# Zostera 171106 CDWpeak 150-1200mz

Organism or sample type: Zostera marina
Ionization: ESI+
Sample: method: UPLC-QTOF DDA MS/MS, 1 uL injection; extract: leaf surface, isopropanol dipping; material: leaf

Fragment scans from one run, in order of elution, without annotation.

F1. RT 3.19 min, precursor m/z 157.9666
mz_array = [158.163,158.152,158.095,158.001,157.137,157.102,157.083,157.058,157.045,157.003,156.967]
intensity_array = [1,3,100,62,2,5,6,2,5,3,1]

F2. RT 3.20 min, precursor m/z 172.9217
mz_array = [159.006,158.964,158.955,158.003,155.973,154.969,154.959,151.947]
intensity_array = [3,5,5,100,8,11,4,5]

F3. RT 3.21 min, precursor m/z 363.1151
mz_array = [347.153,345.803,345.081,339.190,325.012,324.143,323.142,321.127,319.708,307.858,305.164,304.853,293.064,287.918,283.142,281.831,281.118,279.125,276.926,271.865,255.117,251.856,246.140,245.145,242.868,238.963,236.843,231.123,217.847,215.899,215.080,211.993,196.981,191.965,184.859,155.037]
intensity_array = [30,32,30,58,32,49,72,39,30,30,55,34,31,31,32,100,41,46,28,35,28,32,30,34,35,37,34,32,37,37,48,45,30,51,28,32]

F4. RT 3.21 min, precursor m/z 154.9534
mz_array = [152.022]
intensity_array = [100]

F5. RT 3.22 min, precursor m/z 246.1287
mz_array = [230.131,229.058,216.049,209.136,209.113,209.038,208.010,207.997,206.919,206.028,205.928,205.063,205.012,204.979,198.954,190.929,189.982,188.924,188.909,187.096,166.984,165.914,164.913,164.901,161.096,159.078]
intensity_array = [16,15,9,8,8,12,9,43,100,13,14,9,9,9,8,9,8,18,54,10,8,22,12,11,7,9]

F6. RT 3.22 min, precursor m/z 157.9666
mz_array = [157.967,149.970]
intensity_array = [100,95]

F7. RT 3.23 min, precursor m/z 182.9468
mz_array = [178.996,165.087,155.089,153.091]
intensity_array = [46,54,54,100]

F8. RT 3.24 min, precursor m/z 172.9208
mz_array = [159.108,159.010,158.997,158.003,156.963,155.970,154.981,154.974,154.101]
intensity_array = [4,8,5,100,7,9,5,4,6]

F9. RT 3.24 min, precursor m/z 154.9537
mz_array = [155.156,155.149,155.125,155.093,155.079,155.072,155.046,154.989,154.966,154.164,154.083,154.045,153.997]
intensity_array = [3,6,16,4,6,2,3,100,7,3,14,2,19]

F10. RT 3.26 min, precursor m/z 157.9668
mz_array = [156.121,154.997]
intensity_array = [100,87]

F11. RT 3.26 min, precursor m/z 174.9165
mz_array = [171.839,158.995,158.965,158.960,158.002,157.005,156.967,155.974,149.988]
intensity_array = [4,4,6,9,100,5,3,6,3]

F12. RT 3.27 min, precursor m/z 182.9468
mz_array = [165.987,159.963,155.092]
intensity_array = [29,24,100]

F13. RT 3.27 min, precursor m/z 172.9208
mz_array = [170.917,158.961,158.007,157.998,157.973,156.008,155.972,155.088,155.070,154.973,153.092]
intensity_array = [8,31,76,100,5,5,21,13,50,5,13]

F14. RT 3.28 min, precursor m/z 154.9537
mz_array = [153.084,152.161]
intensity_array = [83,100]

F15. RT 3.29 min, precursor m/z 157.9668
mz_array = [156.080]
intensity_array = [100]

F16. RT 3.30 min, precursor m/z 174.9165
mz_array = [159.011,159.001,158.961,158.002,156.024,155.978]
intensity_array = [4,7,16,100,6,5]

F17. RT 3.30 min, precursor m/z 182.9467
mz_array = [179.000,167.007,165.997,164.018,163.004,156.206,155.083,153.087]
intensity_array = [31,55,28,24,26,23,100,46]

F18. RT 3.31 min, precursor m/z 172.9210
mz_array = [159.106,158.964,158.089,158.003,157.997,155.970,155.933,155.086,154.125]
intensity_array = [3,3,5,100,43,9,7,4,7]

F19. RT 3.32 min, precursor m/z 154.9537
mz_array = [155.163,155.155,155.124,155.094,155.085,155.064,154.998,154.989,154.964,154.125,154.084,154.070,153.997,153.963]
intensity_array = [5,4,79,3,7,9,14,100,4,10,5,4,25,3]

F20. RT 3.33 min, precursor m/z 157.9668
mz_array = [158.149,158.117,158.096,158.038,158.028,158.002,157.970,157.130,157.111,157.099,157.083,157.074,157.061,157.052,157.009]
intensity_array = [1,1,100,1,1,41,1,1,2,1,5,2,1,1,3]

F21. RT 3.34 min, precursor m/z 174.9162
mz_array = [158.960,158.098,158.003]
intensity_array = [10,4,100]

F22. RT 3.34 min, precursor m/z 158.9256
mz_array = [159.121,159.112,159.096,159.080,159.069,159.004,158.998,158.988,158.964,158.152,158.131,158.096,158.076,158.065,158.039,158.003,157.874]
intensity_array = [9,5,7,6,1,1,3,3,5,3,2,100,6,2,3,41,2]

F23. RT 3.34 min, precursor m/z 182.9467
mz_array = [167.020,167.011,165.921,152.977]
intensity_array = [78,100,56,88]

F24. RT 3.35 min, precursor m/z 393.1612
mz_array = [245.218,244.213]
intensity_array = [9,100]

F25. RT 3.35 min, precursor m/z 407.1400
mz_array = [390.165,381.247,369.270,368.243,367.054,357.281,351.828,349.799,349.179,346.187,327.212,325.873,324.827,324.808,324.141,312.991,307.864,301.877,299.088,297.164,296.348,289.794,281.129,266.810,262.039,254.090,249.132,243.111,237.973,228.993,227.177,225.171,211.012,197.176,189.041,160.092]
intensity_array = [75,30,69,64,30,36,51,37,29,32,100,30,52,58,33,34,34,36,32,29,53,29,33,29,78,43,36,32,29,29,67,43,29,60,33,45]

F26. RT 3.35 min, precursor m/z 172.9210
mz_array = [170.817,168.914,159.101,158.962,158.001,156.972,155.082,154.962,154.096,153.062]
intensity_array = [6,4,3,3,100,14,3,4,7,6]

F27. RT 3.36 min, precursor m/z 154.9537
mz_array = [151.101]
intensity_array = [100]

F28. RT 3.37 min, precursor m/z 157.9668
mz_array = [158.096,158.002,157.109,157.102,157.093,157.083,157.068,157.043,157.000,156.984,156.964]
intensity_array = [100,46,1,1,3,5,2,2,1,1,1]

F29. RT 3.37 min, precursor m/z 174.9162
mz_array = [158.964,158.954,158.003,155.972,155.062]
intensity_array = [4,4,100,5,4]

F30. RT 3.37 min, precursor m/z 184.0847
mz_array = [179.835,167.015,165.920,159.963,155.086]
intensity_array = [28,100,27,20,75]
